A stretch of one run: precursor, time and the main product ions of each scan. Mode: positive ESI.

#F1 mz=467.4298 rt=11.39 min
467.4304 999
465.4134 312
464.4174 236
464.3638 24
72.0792 21
107.0791 17
465.2188 16
150.1260 15
162.1259 14
450.4019 14

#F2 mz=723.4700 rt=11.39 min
685.4200 999
686.4235 336
551.3160 231
607.3792 189
495.2538 155
663.4396 125
608.3797 94
664.4399 71
552.3184 69
496.2580 50
687.4311 41
721.7173 37
721.9680 30
439.1966 23
721.4657 22
721.5895 21
665.4438 18
609.3829 17

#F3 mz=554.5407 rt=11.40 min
536.5292 999
298.3051 580
537.5334 441
284.2902 394
280.2932 338
266.2782 300
256.2583 236
270.2736 206
299.3094 139
552.4536 102
534.5135 86
538.5417 82
518.5185 80
257.2620 77
452.4156 68
95.0841 67
302.3006 63
554.5375 60

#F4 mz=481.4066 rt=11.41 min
481.4058 999
479.4294 434
478.4322 260
463.4096 44
464.4125 36
465.4072 35
479.3348 34

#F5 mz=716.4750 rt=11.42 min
716.4843 999
667.7846 205
646.5573 138
668.1110 124
460.2712 119
714.5928 108
668.4291 68
713.5472 60
577.5258 52
650.5557 49
357.2721 48
714.5400 44
667.4490 43
647.5609 41
714.4668 32
687.4744 31
714.9717 31
463.3469 31

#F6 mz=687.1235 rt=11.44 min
687.1234 999
685.4202 266
620.4204 206
667.7780 89
667.4471 67
668.1077 50
621.4185 40
685.5378 31
684.4133 18
683.8959 18
684.5789 15
668.4365 15
684.5283 14
467.3015 13
622.4293 13
683.4978 13

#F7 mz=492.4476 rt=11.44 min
492.4452 999
490.4307 189
489.4135 30
489.3436 23

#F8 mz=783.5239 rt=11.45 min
783.5219 999
780.1832 707
779.8473 647
780.5184 381
716.4936 252
779.5110 208
780.8519 148
717.5019 101
780.0076 98
780.6053 96
781.6231 60
779.7504 51
779.7059 44
646.5665 43
781.8250 36
781.1722 36
650.5530 33
718.5084 33

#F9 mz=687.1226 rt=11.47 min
687.1239 999
685.4236 50
620.4131 44
667.7762 40
667.4433 37
668.1094 21
621.4131 16
685.5312 10
447.2856 10
683.5611 9
679.4532 8
505.3207 8
496.3189 6
438.2829 6
684.5663 5
563.3725 5
117.0884 5
351.2209 5

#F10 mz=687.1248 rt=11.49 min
687.1250 999
685.4240 23
667.7789 22
667.4390 16
620.4189 15
621.4127 10
668.1146 10
525.3428 8
438.2795 7
685.5584 6
467.2998 5
505.3254 5
447.2865 5
380.2405 5

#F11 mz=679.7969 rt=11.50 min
365.1301 999
337.0994 508
677.1093 348
677.4438 304
676.7736 286
467.3004 207
438.2792 199
366.1338 198
447.2844 175
409.2600 169
380.2390 151
677.7781 148
496.3186 143
389.2421 139
525.3403 117
117.0896 103
338.1006 97
438.7820 87

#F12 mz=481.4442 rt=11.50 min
481.4423 999
479.4289 134
478.4298 78
464.4240 18
465.3969 14

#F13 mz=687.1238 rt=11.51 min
687.1239 999
685.4318 13
667.7751 9
620.4171 9
667.4423 8
380.2382 7
621.4092 7
447.2858 5
679.4482 5

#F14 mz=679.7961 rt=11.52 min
365.1298 999
337.0977 489
366.1315 201
438.2798 194
677.4384 187
496.3202 180
409.2592 168
467.2999 161
447.2870 154
677.1066 123
389.2427 121
467.8015 115
676.7748 111
338.1023 108
525.3408 101
380.2407 95
351.2197 87
175.1319 78

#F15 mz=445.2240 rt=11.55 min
443.3257 999
445.2253 456
389.1620 185
315.0943 93
179.0624 77
259.0281 74
443.4366 63
442.4352 43
333.0954 37
371.1540 36
343.1603 31
337.0961 30
390.1579 30

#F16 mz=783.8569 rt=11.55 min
783.8579 999
780.1806 141
780.5101 117
779.8406 49
780.8472 45
780.7479 24
765.1729 20
781.0067 18
765.5095 17
781.5214 15
781.1827 14
781.6239 13
764.8345 13
780.0071 12
687.1202 10
764.5027 10
701.4910 10
781.5884 9

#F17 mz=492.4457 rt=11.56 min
492.4451 999
490.4314 165
112.0845 25
489.4097 25
70.0644 24
489.4928 15
490.5010 15
489.3473 14
474.3993 13
476.4179 13

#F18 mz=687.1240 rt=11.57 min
687.1238 999
685.4285 6

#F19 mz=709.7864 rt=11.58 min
687.1243 999
686.7899 866
687.4578 676
687.7915 323
365.1290 194
688.1271 121
707.4651 110
707.9554 102
707.7044 77
366.1350 68
708.2084 48
706.4724 38
688.4597 37
706.1337 28
707.6009 27
706.5997 22
706.8069 17
706.5543 14

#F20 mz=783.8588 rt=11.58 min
783.8589 999
780.5150 107
780.1778 89
779.8472 47
780.8489 46
780.2568 30
780.7589 27
765.1694 26
780.0016 20
764.8307 20
781.6125 19
765.5065 16
780.5916 15
781.1908 14
781.0146 13
769.5035 12
687.1147 11
781.2549 10

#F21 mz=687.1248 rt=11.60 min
687.1246 999
685.4332 6

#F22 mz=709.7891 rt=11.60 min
687.1249 999
686.7907 970
687.4584 675
687.7929 334
365.1294 274
688.1291 153
707.4681 119
707.7067 118
706.8035 69
707.9569 67
366.1317 59
706.4760 53
688.4640 51
706.1386 45
708.2153 42
707.5720 27
706.5918 27
686.9531 22

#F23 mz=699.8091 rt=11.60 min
679.4495 999
621.4050 901
696.4533 880
389.2437 804
696.9496 770
447.2833 756
696.6987 748
563.3658 716
409.2603 594
467.3017 585
438.2807 575
505.3253 562
117.0891 505
496.3193 487
680.4526 361
697.1965 349
697.4539 332
233.1714 323

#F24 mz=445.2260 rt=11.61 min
443.3257 999
445.2252 283
389.1612 119
179.0645 78
259.0303 68
315.0908 65
333.1004 57
390.1652 28
443.4326 27
177.0209 26

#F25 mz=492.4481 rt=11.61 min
492.4479 999
490.4300 216
489.4145 31
453.4791 15
386.3695 14
489.5048 14
474.4006 13

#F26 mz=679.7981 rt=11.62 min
365.1295 999
337.0988 423
467.3023 240
438.2809 238
447.2828 234
409.2625 215
496.3212 196
366.1318 185
389.2440 167
438.7827 157
380.2399 153
467.8008 141
525.3405 137
117.0887 121
677.4446 108
554.3625 98
496.8214 96
351.2193 95

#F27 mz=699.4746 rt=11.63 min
679.4478 999
696.6987 921
696.4570 850
447.2837 772
505.3268 711
696.9523 652
389.2454 612
563.3663 603
621.4061 596
467.3007 534
438.2816 481
697.2017 477
696.1248 451
496.3201 446
175.1301 441
409.2632 429
696.7868 385
697.4549 348

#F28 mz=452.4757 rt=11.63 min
452.4744 999
450.4002 442
200.1964 87
439.3841 53
449.3886 48
187.0320 48
450.4624 40
161.1286 24
228.2280 23
438.3985 20
450.2608 20
284.2918 19
123.0800 17
440.3791 17
201.2004 16
229.2324 16

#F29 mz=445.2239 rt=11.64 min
443.3259 999
445.2260 364
389.1638 205
315.0933 152
259.0304 105
179.0654 67
337.0971 47
287.0987 44
442.4347 43
177.0259 40
343.1645 35
333.1028 33
390.1621 30
333.0807 27
107.9647 26
371.1591 25

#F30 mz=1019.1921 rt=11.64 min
1019.1922 999
686.7866 8
621.4049 6
117.0874 6
563.3557 5

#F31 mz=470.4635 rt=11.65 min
470.4646 999
467.4345 317
468.4365 155
467.5292 115
468.5339 43
72.0801 27
337.0985 23
163.1468 19
123.1139 16
129.9862 16
467.3577 16
149.1324 15
399.3949 14
135.1148 10
109.1002 10
121.1009 10
265.9551 9

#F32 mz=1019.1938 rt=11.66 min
1019.1931 999
1017.2008 9
737.4836 6
563.3763 6

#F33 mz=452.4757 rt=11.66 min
452.4749 999
450.4007 589
228.2286 78
449.3920 57
450.4647 40
256.2587 37
450.2354 34
200.1992 32
439.3932 21

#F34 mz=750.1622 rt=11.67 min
750.1643 999
747.2390 204
747.4918 191
747.7379 143
746.9810 115
747.9891 91
686.7935 81
687.1287 81
681.5544 80
747.5794 76
732.9799 45
748.2402 43
687.4597 38
748.4982 36
748.5930 34
730.1412 27
730.4850 25
682.5679 20

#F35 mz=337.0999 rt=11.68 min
337.0991 999
335.1772 149
135.0016 22

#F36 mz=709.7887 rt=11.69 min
687.1271 999
686.7929 942
687.4617 661
687.7949 364
706.4743 212
706.8101 155
706.1406 128
688.1310 127
365.1314 104
707.1411 81
707.4719 53
688.4623 41
707.7067 37
366.1369 27
707.9601 25
707.5846 15
708.2146 12

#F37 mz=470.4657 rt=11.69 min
470.4650 999
467.4332 212
468.4395 103
467.5314 102
129.9858 55
337.0994 39
468.5343 25
95.0836 20
149.1315 15
90.9740 12
72.0800 11
163.1470 11
109.1003 10
399.3967 9
107.0833 9
158.9630 8
83.0851 8

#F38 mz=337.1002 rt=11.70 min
337.1003 999
335.1802 212
267.1543 25

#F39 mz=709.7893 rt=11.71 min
687.1269 999
686.7928 922
687.4620 681
706.4755 411
687.7966 338
706.8093 307
706.1408 267
707.1454 141
688.1310 121
365.1307 111
707.4757 99
707.7125 36
688.4645 36
707.9593 29
366.1336 26
707.5596 18
707.8106 16
708.2119 13

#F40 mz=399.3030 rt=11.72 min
399.3029 999
129.9865 36
158.9608 23
397.2820 22

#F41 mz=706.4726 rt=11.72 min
687.1280 999
686.7924 972
706.4747 585
687.4635 559
687.7974 262
365.1317 145
688.1306 78
366.1349 37
688.4615 34
226.9482 26
704.5779 16
703.5147 15
686.8781 12
685.9427 12
688.7123 11
704.5201 11
687.6857 11
687.2440 10

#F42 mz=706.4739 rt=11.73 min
687.1276 999
686.7932 983
706.4741 748
687.4613 575
687.7957 221
365.1319 159
688.1291 82
688.4597 33
226.9497 26
366.1314 21
688.7055 19
704.5817 17
703.5255 16
158.9600 15
635.4411 14
704.5458 13
688.9606 13
687.2639 11

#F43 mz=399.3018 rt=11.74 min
399.3032 999
163.0719 27

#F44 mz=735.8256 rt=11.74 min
735.8239 999
687.1281 451
687.4628 320
686.7935 252
687.7966 135
733.2222 99
733.4778 88
732.9725 88
688.1319 49
732.4802 41
733.9717 41
226.9496 40
733.7298 39
721.7358 30
732.7208 29
733.5698 26
688.4677 25
718.9686 23

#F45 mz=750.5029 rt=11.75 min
750.4992 999
747.2439 329
747.4914 250
747.7419 216
746.9905 147
706.4689 114
686.7911 111
687.1255 106
706.1401 98
747.9954 76
748.5826 67
747.5623 61
706.8173 53
748.2404 50
736.4872 48
687.4587 45
732.9713 45
736.2292 43

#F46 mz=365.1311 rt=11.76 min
365.1309 999
90.9750 286
158.9618 183
226.9470 54
105.0315 52
363.2025 44
60.0818 37
243.0980 35
349.1901 22

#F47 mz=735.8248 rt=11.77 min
735.8243 999
687.1280 352
687.4612 219
686.7903 203
733.2249 135
732.9760 119
687.7948 98
733.4767 97
733.7257 70
688.1317 41
733.5617 35
733.9881 32
226.9498 27
734.2428 25
706.1401 25
732.7117 23
722.2186 22
706.4594 21

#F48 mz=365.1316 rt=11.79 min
365.1322 999
90.9749 154
158.9619 125
226.9493 68
243.0977 58
105.0324 36
349.1952 26
244.0979 18

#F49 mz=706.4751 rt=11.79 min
706.4759 999
687.1277 253
686.7938 241
687.4631 144
365.1315 59
687.7968 58
688.1291 23
226.9495 14
366.1332 12
704.5736 9
688.4630 8
688.7034 8
438.2831 7
703.5683 7
635.4332 6
380.2422 6
505.3307 6
496.3301 5

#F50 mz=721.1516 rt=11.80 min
721.1514 999
718.4644 78
718.7086 65
719.2230 51
718.9576 45
467.3004 43
621.4129 43
719.5444 43
687.1242 42
525.3447 42
679.4596 39
505.3304 39
496.3252 36
583.4583 35
389.2482 34
719.4746 33
563.3669 33
380.2403 32

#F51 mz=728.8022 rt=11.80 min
706.4735 999
706.1404 842
706.8090 648
707.1442 382
725.5791 213
686.7922 172
707.4787 169
687.1285 157
726.5852 133
687.4655 99
725.4825 99
725.2253 77
725.7278 49
710.7178 46
710.9574 34
707.8077 32
687.7947 32
710.4722 26

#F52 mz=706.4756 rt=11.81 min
706.4761 999
687.1296 104
686.7939 91
687.4619 59
365.1313 39
687.7967 22
226.9506 11
688.1356 10
366.1358 8
688.9548 7
635.4403 6
380.2426 5

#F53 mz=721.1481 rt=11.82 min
721.1512 999
719.5550 68
447.2844 60
505.3270 60
409.2607 59
679.4547 59
719.4764 53
718.7125 53
621.4066 50
389.2460 48
583.4583 47
438.2846 46
687.1279 45
496.3235 44
117.0894 39
467.3070 37
718.4584 37
718.5911 35

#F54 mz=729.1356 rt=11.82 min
706.1413 999
706.4760 972
706.8108 648
707.1439 329
707.4767 124
725.5823 120
686.7951 112
687.1269 95
726.5813 90
725.4868 73
707.8138 55
687.4630 51
725.7352 43
727.5899 41
660.5858 40
725.9760 31
710.7192 29
710.9667 28

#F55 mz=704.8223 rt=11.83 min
687.1295 999
686.7960 924
365.1327 646
687.4609 377
634.4356 366
226.9489 319
635.4383 152
467.3032 116
687.7939 116
366.1339 115
447.2847 104
496.3233 103
688.7083 93
701.5319 90
685.6873 86
158.9635 83
688.4526 80
438.2834 78

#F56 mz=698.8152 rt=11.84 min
696.4559 999
696.7052 643
696.1277 612
634.4374 508
696.9495 364
696.7969 339
695.5745 320
695.2192 304
447.2885 301
496.3262 284
467.3062 275
679.4507 250
438.2830 245
695.4685 245
409.2652 233
696.5817 228
380.2434 226
226.9493 220

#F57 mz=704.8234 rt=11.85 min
686.7937 999
365.1316 985
687.1280 979
634.4406 723
687.4595 479
226.9485 412
635.4391 269
685.7038 210
438.2855 206
467.3025 205
447.2870 204
366.1355 189
409.2654 182
688.7117 170
688.9520 163
525.3416 157
685.9512 136
687.7955 131

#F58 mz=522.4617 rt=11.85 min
522.4606 999
504.4503 767
520.4679 312
519.4653 279
505.4547 272
506.4606 125
507.4582 58
519.3259 37
520.3440 28
502.4371 26
138.0906 25
400.3902 24
520.5779 23
479.4260 22
477.4250 21

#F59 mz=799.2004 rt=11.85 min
799.1995 999
796.5328 80
660.5782 78
795.5296 76
795.6079 64
467.3023 40
661.5864 40
797.5470 36
797.0383 35
780.0176 34
780.7565 34
797.6008 34
438.2863 33
496.8290 31
780.5048 30
780.2638 30
389.2477 29
706.1443 28

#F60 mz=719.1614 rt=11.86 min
505.3293 999
699.7167 871
679.4470 837
563.3686 824
438.2828 758
467.3042 690
447.2864 605
409.2681 596
621.4074 524
717.5735 523
380.2443 518
389.2456 516
716.1513 501
438.7826 498
680.4606 498
715.8090 473
409.7625 464
699.9645 459

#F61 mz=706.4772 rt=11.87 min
706.4767 999
365.1312 21
687.1294 21
686.7969 19
687.4647 10
687.7963 5

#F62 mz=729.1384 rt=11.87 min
706.4771 999
706.1430 977
706.8115 634
707.1455 326
707.4799 148
660.5834 66
725.5864 66
726.5841 53
707.8143 42
725.4816 38
661.5863 32
725.7267 28
686.7927 28
710.9625 25
711.2214 24
725.9796 23
711.4675 23
727.5942 19

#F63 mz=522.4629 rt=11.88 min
522.4609 999
504.4506 649
505.4539 353
520.4744 282
519.4633 246
506.4560 76
507.4629 47
268.2988 38
520.3319 35
504.3568 32
520.5370 30
519.3622 28
138.0911 25
83.0841 24
139.1118 23
95.0812 22
121.1004 22
136.0754 21

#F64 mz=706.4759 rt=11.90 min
706.4759 999
365.1316 15
686.7961 11
687.1283 8
687.4639 5

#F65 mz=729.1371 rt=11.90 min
706.4764 999
706.1422 972
706.8099 588
707.1447 320
707.4794 129
707.8152 62
725.5818 41
725.4857 40
660.5840 32
726.5837 29
725.7295 20
725.9774 18
661.5861 15
711.2066 15
706.2975 15
711.4660 14
727.4288 13
727.5822 13

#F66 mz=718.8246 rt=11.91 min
715.8060 999
409.2609 940
447.2879 882
621.4078 859
679.4570 834
467.3039 830
438.2821 753
117.0890 714
389.2440 681
563.3693 680
505.3257 589
715.4757 586
525.3458 542
496.3239 529
496.8289 474
699.9661 474
371.2399 473
186.1218 469

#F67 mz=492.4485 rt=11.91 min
492.4495 999
490.4358 351
112.0834 53
489.4239 47
490.3662 41
108.0776 40
489.3496 30
476.4159 29
477.4202 28
70.0645 26
386.3764 24
489.5110 19

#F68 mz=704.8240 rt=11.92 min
634.4355 999
365.1319 919
635.4407 465
226.9497 417
687.1282 363
409.2616 347
467.3047 322
438.2842 282
686.7952 270
679.4488 261
621.4104 260
496.3235 235
380.2416 234
505.3268 232
447.2896 228
389.2505 222
366.1375 212
525.3464 211

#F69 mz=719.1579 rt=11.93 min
447.2862 999
715.8049 931
679.4498 843
467.3042 746
438.2804 741
409.2605 659
505.3299 627
621.4102 573
716.1443 549
700.2034 491
563.3701 480
389.2471 470
715.4790 461
496.3239 429
117.0892 404
380.2446 395
525.3427 394
680.4562 381

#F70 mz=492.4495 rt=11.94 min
492.4473 999
490.4328 425
489.4242 41
108.0800 40
476.4163 36
112.0833 34
477.3969 34
386.3717 29
490.3115 22
70.0600 21

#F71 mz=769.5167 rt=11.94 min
769.5144 999
226.9476 126
634.4360 114
706.4766 84
706.8157 56
767.6089 49
706.1428 43
766.4919 41
362.9231 38
703.5143 37
634.5616 36
158.9592 33
749.8224 31
635.4358 30
766.2426 27
766.6025 27
720.8146 25
660.5807 23

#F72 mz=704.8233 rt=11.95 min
634.4380 999
365.1320 953
635.4408 490
226.9494 366
467.3057 326
525.3485 292
496.3260 281
438.2858 278
447.2871 255
679.4465 251
505.3304 247
409.2616 232
634.5585 230
438.7875 227
621.4097 211
688.9565 207
701.2181 195
380.2432 192

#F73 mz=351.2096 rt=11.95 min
351.2110 999
349.1906 344
333.1973 147

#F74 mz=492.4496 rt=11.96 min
492.4506 999
490.4354 400
489.4221 74
108.0786 72
112.0845 57
386.3737 43
477.4067 31
70.0623 31
109.0874 31
476.4142 31
489.3056 24
489.5081 24
490.3418 23
218.9185 21

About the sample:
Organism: Homo sapiens
Mass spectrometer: impact
Study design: Fecal metabolomics of children and adolescents with type 1 diabetes compared with healthy controls. Stool extracts were analysed by untargeted LC-MS/MS, with solvent, resuspension and no-injection blanks and standard mixes as controls.
Sample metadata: clinical group: type 1 diabetes; material: feces; extract: methanol-water (1:1); method: C18 reverse phase, positive ESI, Bruker Maxis Impact
Study: SEED Grants - - Fecal
